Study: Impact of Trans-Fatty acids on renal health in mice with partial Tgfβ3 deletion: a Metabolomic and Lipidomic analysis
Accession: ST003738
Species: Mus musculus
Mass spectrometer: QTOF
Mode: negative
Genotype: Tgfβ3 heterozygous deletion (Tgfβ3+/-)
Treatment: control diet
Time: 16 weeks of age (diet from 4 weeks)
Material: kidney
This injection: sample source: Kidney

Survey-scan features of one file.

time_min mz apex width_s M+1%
0.95 352.221 1.3e3 15 -
0.96 203.108 3.2e3 5 -
0.96 333.077 2.2e3 8 -
0.96 181.066 2.2e3 11 -
0.96 210.910 2.0e3 19 -
0.96 229.848 2.0e3 22 -
0.96 147.902 1.5e3 44 -
0.96 327.825 1.3e3 15 -
0.96 248.865 1.3e3 24 -
0.96 172.959 1.2e3 19 -
0.98 409.108 4.7e3 16 31
0.98 135.902 4.2e3 37 -
0.98 166.920 3.7e3 33 -
0.98 255.106 2.2e3 6 -
0.98 220.901 1.1e3 31 -
1.00 353.232 3.9e3 15 -
1.00 349.202 3.4e3 10 22
1.00 380.977 3.4e3 18 -
1.00 375.217 2.8e3 15 -
1.00 419.218 2.7e3 9 -
1.00 497.254 1.6e3 9 -
1.00 455.252 1.6e3 8 -
1.00 327.180 1.3e3 14 -
1.00 355.248 1.3e3 11 -
1.01 532.269 5.5e3 20 37
1.01 351.218 5.2e3 15 -
1.01 421.235 4.4e3 10 30
1.01 429.249 3.1e3 8 22
1.01 377.231 2.1e3 15 -
1.01 317.083 2.0e3 17 -
1.01 387.239 2.0e3 7 -
1.01 644.320 1.5e3 25 -
1.01 588.287 1.3e3 7 -
1.03 236.105 2.5e3 5 -
1.03 459.206 2.1e3 7 25
1.03 558.119 1.8e3 5 -
1.03 333.207 1.8e3 12 -
1.03 379.219 1.6e3 4 -
1.03 270.171 1.3e3 4 -
1.05 430.974 3.1e3 14 -
